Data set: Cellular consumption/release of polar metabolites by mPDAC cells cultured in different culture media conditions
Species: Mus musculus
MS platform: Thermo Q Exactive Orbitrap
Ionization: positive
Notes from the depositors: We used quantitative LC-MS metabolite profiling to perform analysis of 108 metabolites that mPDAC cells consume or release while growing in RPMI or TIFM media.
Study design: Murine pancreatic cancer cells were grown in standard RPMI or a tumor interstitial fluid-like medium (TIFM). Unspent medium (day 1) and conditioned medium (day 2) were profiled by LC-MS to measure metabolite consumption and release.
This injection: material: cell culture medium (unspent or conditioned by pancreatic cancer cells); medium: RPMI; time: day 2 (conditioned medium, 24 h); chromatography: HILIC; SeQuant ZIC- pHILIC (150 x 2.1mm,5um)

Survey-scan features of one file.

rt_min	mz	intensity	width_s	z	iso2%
9.50	336.088	1.4e5	7	-	-
9.50	130.098	1.3e5	7	-	-
9.50	93.018	1.2e5	13	-	-
9.50	106.000	1.1e5	13	-	-
9.50	85.185	9.5e4	7	-	-
9.52	173.092	5.9e5	14	-	-
9.52	105.074	4.8e5	34	-	-
9.52	186.107	3.2e5	27	-	-
9.52	280.093	3.0e5	11	-	-
9.52	210.043	2.4e5	11	-	-
9.52	221.126	2.4e5	8	-	-
9.52	362.084	2.4e5	13	-	-
9.52	192.272	1.7e5	21	-	-
9.52	165.625	1.6e5	13	-	-
9.52	264.120	1.6e5	14	-	-
9.52	98.776	1.5e5	6	-	-
9.52	395.817	1.4e5	12	-	-
9.52	85.261	1.3e5	18	-	-
9.52	73.611	9.8e4	16	-	-
9.54	114.055	5.8e5	12	-	-
9.54	454.187	3.8e5	15	-	-
9.54	266.152	3.0e5	13	-	-
9.54	92.061	3.0e5	7	-	-
9.54	370.198	2.7e5	11	-	-
9.54	257.150	2.7e5	28	-	-
9.54	523.467	2.7e5	28	-	-
9.54	469.809	2.2e5	19	-	-
9.54	188.479	2.1e5	7	-	-
9.54	400.245	2.1e5	31	-	-
9.54	586.861	2.1e5	11	-	-
9.54	115.963	2.0e5	6	-	-
9.54	369.115	1.8e5	8	-	-
9.54	225.087	1.7e5	13	-	-
9.54	98.801	1.6e5	8	-	-
9.54	201.666	1.4e5	19	-	-
9.54	261.009	1.3e5	11	-	-
9.54	90.458	1.3e5	18	-	-
9.54	109.254	1.1e5	19	-	-
9.54	94.340	1.1e5	17	-	-
9.56	320.115	3.6e5	12	-	-
9.56	263.124	2.9e5	4	-	-
9.56	497.180	2.3e5	8	-	-
9.56	136.043	1.9e5	29	-	-
9.56	115.970	1.7e5	17	-	-
9.56	98.816	1.7e5	13	-	-
9.56	74.215	1.6e5	15	-	-
9.56	264.964	1.6e5	8	-	-
9.56	312.403	1.3e5	7	-	-
9.56	72.399	1.2e5	24	-	-
9.56	107.608	1.1e5	21	-	-
9.56	74.231	8.5e4	15	-	-
9.58	131.082	4.5e5	13	-	-
9.58	662.501	3.0e5	18	-	-
9.58	205.905	1.7e5	7	-	-
9.58	77.281	1.6e5	11	-	-
9.58	329.140	1.2e5	15	-	-
9.58	98.002	1.2e5	20	-	-
9.58	88.796	1.1e5	9	-	-
9.58	111.505	1.1e5	7	-	-
9.60	74.024	1.6e5	11	-	-
9.60	668.122	1.4e5	11	-	-
9.62	132.087	6.1e5	9	-	-
9.62	132.083	4.6e5	15	-	-
9.62	132.043	4.5e5	7	-	-
9.62	331.112	4.0e5	12	-	-
9.62	500.179	3.6e5	12	-	-
9.62	191.111	3.3e5	38	-	-
9.62	270.166	3.1e5	12	-	-
9.62	292.153	2.9e5	14	-	-
9.62	144.066	2.1e5	31	-	-
9.62	290.270	1.6e5	9	-	-
9.64	306.031	5.2e5	11	-	-
9.64	397.123	3.5e5	17	-	-
9.64	495.077	3.3e5	14	-	-
9.64	281.031	3.2e5	7	-	-
9.64	229.130	2.4e5	9	-	-
9.64	469.080	1.8e5	8	-	-
9.66	260.173	6.3e5	11	-	-
9.66	225.157	6.1e5	11	-	-
9.66	209.073	2.8e5	11	-	-
9.68	148.043	5.6e5	11	-	-
9.68	385.151	4.9e5	11	-	-
9.68	385.005	4.1e5	21	-	-
9.68	185.132	4.0e5	9	-	-
9.68	383.117	3.6e5	14	-	-
9.68	212.113	2.3e5	8	-	-
9.70	244.087	3.0e5	12	-	-
9.72	306.063	2.3e5	7	-	-
9.72	173.137	1.8e5	8	-	-
9.74	178.123	2.6e5	14	-	-
9.74	159.587	2.4e5	7	-	-
9.76	151.048	5.8e5	15	-	-
9.76	224.289	2.6e5	5	-	-
9.78	191.041	5.8e5	9	-	-
9.78	74.210	2.9e5	11	-	-
9.78	274.275	2.6e5	8	-	-
9.80	152.032	4.6e5	14	-	-
9.80	264.963	3.3e5	20	-	-
9.80	85.261	2.9e5	20	-	-
9.80	74.190	2.9e5	8	-	-
9.80	130.864	2.5e5	20	-	-
9.82	424.000	5.3e5	19	-	-
9.82	523.460	5.2e5	18	-	-
9.82	384.582	3.5e5	20	-	-
9.82	89.217	2.8e5	16	-	-
9.82	98.952	2.6e5	13	-	-
9.82	113.241	2.6e5	8	-	-
9.82	92.482	2.6e5	22	-	-
9.82	150.226	2.4e5	20	-	-
9.82	107.608	2.4e5	22	-	-
9.84	152.110	4.8e5	9	-	-
9.84	294.448	4.5e5	16	-	-
9.84	350.419	4.2e5	18	-	-
9.84	104.427	3.7e5	13	-	-
9.84	75.032	3.6e5	15	-	-
9.84	245.195	3.6e5	14	-	-
9.84	312.401	3.5e5	13	-	-
9.84	85.192	3.5e5	15	-	-
9.84	168.777	3.4e5	12	-	-
9.84	85.052	3.3e5	14	-	-
9.84	74.208	3.2e5	15	-	-
9.84	115.966	3.1e5	19	-	-
9.84	109.809	2.9e5	19	-	-
9.84	87.603	2.8e5	18	-	-
9.84	99.431	2.8e5	20	-	-
9.84	74.227	2.7e5	19	-	-
9.84	176.483	2.7e5	18	-	-
9.84	78.100	2.7e5	15	-	-
9.84	103.912	2.6e5	21	-	-
9.84	85.029	2.3e5	24	-	-
9.84	90.042	2.2e5	18	-	-
9.86	105.085	6.1e5	14	-	-
9.86	250.888	4.8e5	16	-	-
9.86	168.775	4.5e5	14	-	-
9.86	144.157	4.4e5	13	-	-
9.86	98.808	4.3e5	9	-	-
9.86	753.919	4.0e5	6	-	-
9.86	128.709	4.0e5	15	-	-
9.86	232.649	3.8e5	15	-	-
9.86	506.438	3.7e5	9	-	-
9.86	192.272	3.6e5	16	-	-
9.86	287.217	3.6e5	16	-	-
9.86	162.562	3.5e5	16	-	-
9.86	149.337	3.5e5	16	-	-
9.86	167.017	3.5e5	12	-	-
9.86	92.483	3.5e5	17	-	-
9.86	85.261	3.4e5	11	-	-
9.86	188.445	3.4e5	19	-	-
9.86	108.151	3.4e5	18	-	-
9.86	115.618	3.4e5	19	-	-
9.86	173.116	3.3e5	15	-	-
9.86	179.950	3.3e5	19	-	-
9.86	411.559	3.2e5	12	-	-
9.86	74.195	3.1e5	13	-	-
9.86	74.214	3.0e5	19	-	-
9.86	106.000	2.9e5	15	-	-
9.86	158.611	2.9e5	20	-	-
9.86	469.816	2.9e5	25	-	-
9.86	125.920	2.8e5	18	-	-
9.86	133.821	2.7e5	13	-	-
9.86	123.886	2.7e5	15	-	-
9.86	360.177	2.7e5	8	-	-
9.86	81.207	2.6e5	15	-	-
9.86	98.797	2.6e5	11	-	-
9.86	115.935	2.5e5	19	-	-
9.86	71.510	2.4e5	17	-	-
9.86	121.900	2.4e5	21	-	-
9.87	424.009	5.2e5	14	-	-
9.87	159.468	4.9e5	16	-	-
9.87	197.556	4.2e5	14	-	-
9.87	221.040	4.0e5	14	-	-
9.87	256.783	3.9e5	9	-	-
9.87	167.680	3.9e5	21	-	-
9.87	94.785	3.8e5	15	-	-
9.87	136.105	3.5e5	15	-	-
9.87	205.904	3.4e5	15	-	-
9.87	146.713	3.4e5	20	-	-
9.87	237.907	3.3e5	14	-	-
9.87	227.562	3.0e5	14	-	-
9.87	152.946	3.0e5	16	-	-
9.87	165.625	3.0e5	18	-	-
9.87	109.254	2.9e5	8	-	-
9.87	271.362	2.8e5	20	-	-
9.87	79.115	2.7e5	18	-	-
9.87	684.183	2.7e5	11	-	-
9.87	121.251	2.7e5	18	-	-
9.87	102.889	2.6e5	19	-	-
9.87	136.064	2.4e5	12	-	-
9.87	72.699	2.4e5	18	-	-
9.87	82.646	2.3e5	18	-	-
9.89	350.413	4.6e5	17	-	-
9.89	184.731	4.1e5	14	-	-
9.89	159.585	4.1e5	12	-	-
9.89	753.793	3.6e5	20	-	-
9.89	137.071	3.6e5	16	-	-
9.89	74.222	3.6e5	11	-	-
9.89	425.096	3.5e5	9	-	-
9.89	74.852	3.5e5	14	-	-
9.89	115.958	3.4e5	9	-	-
9.89	211.764	3.3e5	18	-	-
9.89	74.024	3.2e5	14	-	-
9.89	119.963	3.2e5	16	-	-
9.89	96.145	3.2e5	14	-	-
9.89	119.329	2.9e5	16	-	-
9.89	72.399	2.7e5	11	-	-
9.91	153.100	6.0e5	7	-	-
9.91	753.775	4.4e5	11	-	-
9.91	216.327	4.0e5	18	-	-
9.91	150.084	4.0e5	16	-	-
9.91	301.951	3.9e5	19	-	-
9.91	688.075	3.8e5	12	-	-
9.91	115.970	3.7e5	7	-	-
9.91	312.405	3.6e5	6	-	-
9.91	88.798	3.5e5	12	-	-
9.91	541.361	3.1e5	19	-	-
9.91	81.562	2.8e5	15	-	-
9.91	85.193	2.7e5	16	-	-
9.91	86.420	2.5e5	18	-	-
9.91	74.199	2.4e5	13	-	-
9.91	93.019	2.3e5	9	-	-
9.91	115.939	2.2e5	14	-	-
9.91	85.174	1.8e5	12	-	-
9.93	147.029	4.0e5	16	-	-
9.93	250.891	3.4e5	8	-	-
9.93	166.896	3.2e5	8	-	-
9.93	133.074	3.2e5	27	-	-
9.93	74.212	3.1e5	5	-	-
9.93	98.810	3.0e5	18	-	-
9.93	260.776	2.6e5	8	-	-
9.93	98.783	2.4e5	17	-	-
9.93	79.029	2.3e5	14	-	-
9.93	196.217	2.2e5	6	-	-
9.95	128.023	3.0e5	11	-	-
9.95	340.607	2.9e5	8	-	-
9.95	85.197	2.7e5	8	-	-
9.97	257.045	4.8e5	12	-	-
9.99	159.587	3.1e5	6	-	-
9.99	314.147	2.0e5	11	-	-
10.01	87.055	5.9e5	13	-	-
10.01	130.038	3.8e5	5	-	-
10.01	164.121	3.4e5	12	-	-
10.01	517.118	2.6e5	7	-	-
10.01	148.097	2.2e5	74	-	-
10.01	80.150	1.9e5	6	-	-
10.01	283.209	1.9e5	25	-	-
10.01	411.080	1.6e5	7	-	-
10.03	261.080	3.8e5	12	-	-
10.03	407.045	3.6e5	6	-	-
10.03	539.100	2.6e5	5	-	-
10.03	134.058	2.0e5	12	-	-
10.03	302.072	1.3e5	7	-	-
10.05	181.128	2.8e5	7	-	-
10.05	157.074	2.7e5	31	-	-
10.05	116.071	2.3e5	13	-	-
10.07	176.103	4.9e5	14	-	-
10.07	339.346	4.0e5	27	-	-
10.07	159.057	2.9e5	8	-	-
10.07	110.072	2.2e5	17	-	-
10.07	195.122	2.0e5	37	-	-
10.07	290.085	1.6e5	6	-	-
10.07	214.017	1.5e5	11	-	-
10.07	168.123	1.1e5	23	-	-
10.09	196.092	2.3e5	11	-	-
10.09	318.130	2.3e5	11	-	-
10.09	160.097	1.5e5	17	-	-
10.09	131.092	1.5e5	11	-	-
10.09	157.061	1.3e5	7	-	-
10.11	219.077	5.0e5	10	-	-
10.11	185.093	2.6e5	61	-	-
10.11	127.087	2.4e5	70	-	-
10.11	299.136	1.6e5	25	-	-
10.11	115.088	1.6e5	38	-	-
10.11	342.140	1.3e5	18	-	-
10.11	201.088	1.3e5	7	-	-
10.11	181.090	1.2e5	12	-	-
10.11	225.124	8.2e4	15	-	-
10.11	213.160	6.4e4	8	-	-
10.13	179.084	3.0e5	10	-	-
10.13	144.066	2.6e5	32	-	-
10.13	150.113	1.5e5	27	-	-
10.13	185.129	1.5e5	37	-	-
10.13	98.072	1.2e5	66	-	-
10.15	172.990	4.7e5	15	-	-
10.15	177.025	2.3e5	14	-	-
10.15	128.954	1.9e5	7	-	-
10.15	159.589	1.0e5	6	-	-
10.15	123.056	8.9e4	14	-	-
10.15	468.940	8.3e4	6	-	-
10.17	91.058	3.1e5	7	-	-
10.17	107.081	2.4e5	10	-	-
10.17	87.044	1.9e5	11	-	-
10.17	191.041	1.5e5	14	-	-
10.17	155.107	1.2e5	17	-	-
10.17	233.125	1.1e5	8	-	-
10.17	252.145	8.5e4	16	-	-
10.19	227.125	4.9e5	13	-	-
10.19	186.107	3.5e5	14	-	-
10.19	90.074	2.8e5	12	-	-
10.19	156.114	2.7e5	37	-	-
10.19	248.135	2.4e5	20	-	-
10.19	286.153	1.8e5	17	-	-
10.19	201.160	1.0e5	6	-	-
10.19	438.380	9.2e4	8	-	-
10.19	84.064	9.1e4	12	-	-
10.19	370.221	6.7e4	10	-	-
10.19	132.084	6.2e4	7	-	-
10.21	161.094	2.9e5	30	-	-
10.21	210.098	1.6e5	14	-	-
10.21	400.889	7.8e4	5	-	-
10.21	271.363	6.1e4	6	-	-
10.21	183.113	5.9e4	6	-	-
10.23	203.053	4.8e5	14	-	-
10.23	244.080	2.6e5	11	-	-
10.23	112.087	9.9e4	15	-	-
10.23	230.125	8.2e4	11	-	-
10.23	138.092	8.1e4	8	-	-
10.25	159.113	1.0e5	15	-	-
10.25	335.157	7.1e4	8	-	-
10.25	647.460	6.5e4	5	-	-
10.27	153.024	3.1e5	10	-	-
10.27	210.138	3.0e5	12	-	-
10.27	209.134	2.1e5	15	-	-
10.27	247.141	2.0e5	12	-	-
10.27	156.084	1.4e5	7	-	-
10.27	204.112	1.3e5	11	-	-
10.27	160.181	1.2e5	12	-	-
10.27	187.108	1.1e5	19	-	-
10.27	139.087	1.1e5	14	-	-
10.27	299.116	8.8e4	11	-	-
10.27	279.160	8.8e4	14	-	-
10.27	182.082	6.8e4	10	-	-
10.29	166.098	2.9e5	127	-	-
10.29	150.014	2.2e5	10	-	-
10.29	158.081	1.3e5	19	-	-
10.29	126.055	8.2e4	10	-	-
10.29	173.117	6.8e4	10	-	-
10.29	283.059	6.3e4	6	-	-
10.31	318.124	4.4e5	13	-	-
10.31	221.080	4.2e5	11	-	-
10.31	292.152	3.7e5	13	-	-
10.31	175.119	1.8e5	24	-	-
10.31	317.146	1.7e5	18	-	-
10.31	229.119	1.1e5	37	-	-
10.31	255.203	8.7e4	14	-	-
10.31	79.043	8.4e4	5	-	-
10.31	334.975	8.1e4	7	-	-
10.33	175.072	2.1e5	12	-	-
10.33	117.066	2.0e5	15	-	-
10.33	205.119	1.3e5	12	-	-
10.33	510.311	1.3e5	10	-	-
10.33	111.065	1.3e5	8	-	-
10.33	314.134	7.2e4	11	-	-
10.35	146.981	4.3e5	264	-	-
10.35	77.043	1.9e5	13	-	-
10.35	358.165	1.4e5	21	-	-
10.35	215.095	1.2e5	23	-	-
10.35	243.063	8.3e4	10	-	-
10.37	128.071	5.5e5	70	-	-
10.37	153.093	5.2e5	7	-	-
10.37	153.063	3.0e5	13	-	-
10.37	212.106	2.8e5	9	-	-
10.37	199.181	2.1e5	29	-	-
10.37	153.050	1.4e5	12	-	-
10.37	148.044	1.4e5	14	-	-
10.37	337.146	1.2e5	9	-	-
10.37	85.200	1.2e5	20	-	-
10.37	85.209	8.2e4	6	-	-
10.39	159.531	3.3e5	18	-	-
10.39	76.076	2.1e5	85	-	-
10.39	282.170	1.7e5	13	-	-
10.39	335.050	1.7e5	8	-	-
10.39	344.095	1.6e5	12	-	-
10.39	195.088	1.5e5	27	-	-
10.39	255.187	1.2e5	13	-	-
10.39	250.052	1.1e5	20	-	-
10.39	117.452	1.0e5	20	-	-
10.39	85.177	7.7e4	13	-	-
10.39	87.603	6.6e4	13	-	-
10.41	153.096	5.1e5	12	-	-
10.41	148.054	4.7e5	7	-	-
10.41	175.060	3.6e5	11	-	-
10.41	153.053	2.2e5	14	-	-
10.41	132.102	1.9e5	76	-	-
10.41	242.078	1.9e5	5	-	-
10.41	305.147	1.7e5	9	-	-
10.41	294.448	1.6e5	18	-	-
10.41	257.169	1.4e5	14	-	-
10.41	310.311	1.3e5	116	-	-
10.41	469.807	1.3e5	23	-	-
10.41	74.078	1.2e5	13	-	-
10.41	327.130	1.1e5	9	-	-
10.41	107.608	1.1e5	20	-	-
10.41	169.843	1.1e5	13	-	-
10.43	214.100	3.5e5	14	-	-
10.43	424.039	3.3e5	6	-	-
10.43	136.051	2.8e5	6	-	-
10.43	371.093	2.4e5	13	-	-
10.43	366.077	2.1e5	8	-	-
10.43	523.464	2.0e5	17	-	-
10.43	753.782	2.0e5	11	-	-
